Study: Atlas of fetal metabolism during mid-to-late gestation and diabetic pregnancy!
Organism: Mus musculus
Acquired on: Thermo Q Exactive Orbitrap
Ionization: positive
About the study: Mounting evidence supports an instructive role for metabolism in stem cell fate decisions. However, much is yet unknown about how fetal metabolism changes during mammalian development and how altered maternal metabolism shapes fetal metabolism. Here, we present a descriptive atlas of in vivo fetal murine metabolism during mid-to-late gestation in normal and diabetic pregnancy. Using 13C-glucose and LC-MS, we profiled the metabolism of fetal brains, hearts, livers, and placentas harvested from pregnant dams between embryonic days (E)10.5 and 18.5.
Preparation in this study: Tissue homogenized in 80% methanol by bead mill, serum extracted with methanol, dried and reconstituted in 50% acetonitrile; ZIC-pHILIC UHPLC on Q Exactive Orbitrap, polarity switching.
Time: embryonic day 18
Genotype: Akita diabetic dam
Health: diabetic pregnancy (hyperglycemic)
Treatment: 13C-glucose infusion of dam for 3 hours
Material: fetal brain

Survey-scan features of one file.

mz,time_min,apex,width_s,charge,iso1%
145.097,9.74,2.4e4,41,-,-
360.149,9.74,2.3e4,22,-,-
118.052,9.74,1.1e4,22,-,-
118.072,9.74,1.1e4,171,-,-
290.144,9.79,7.6e4,19,-,-
386.230,9.79,4.6e4,22,-,-
265.055,9.79,3.9e4,38,-,-
88.038,9.79,3.5e4,16,-,-
221.148,9.79,2.6e4,28,-,-
131.118,9.84,1.9e5,25,1,11
305.150,9.84,8.4e4,12,-,-
276.154,9.84,6.0e4,19,-,-
565.125,9.84,5.2e4,16,-,-
710.791,9.84,4.1e4,44,-,-
587.107,9.84,3.3e4,12,-,-
304.160,9.84,2.6e4,22,-,-
452.149,9.84,2.5e4,16,-,-
622.442,9.84,2.4e4,31,-,-
372.543,9.84,2.0e4,16,-,-
175.205,9.84,1.7e4,16,-,-
280.161,9.84,1.5e4,152,-,-
224.127,9.84,1.3e4,67,-,-
229.154,9.84,1.1e4,35,-,-
322.123,9.90,1.7e5,16,-,-
350.154,9.90,1.6e5,19,1,14
488.162,9.90,1.4e5,19,1,18
263.086,9.90,1.2e5,19,-,-
812.091,9.90,9.8e4,16,-,-
158.044,9.90,9.4e4,16,-,-
612.178,9.90,9.3e4,19,-,-
88.039,9.90,8.5e4,13,-,-
446.115,9.90,8.0e4,19,-,-
424.154,9.90,7.9e4,19,1,24
547.162,9.90,7.0e4,16,-,-
834.063,9.90,5.9e4,19,1,35
70.241,9.90,4.7e4,13,-,-
269.076,9.90,4.6e4,16,-,-
383.216,9.90,4.6e4,194,-,-
394.144,9.90,4.6e4,22,-,-
76.273,9.90,4.5e4,16,-,-
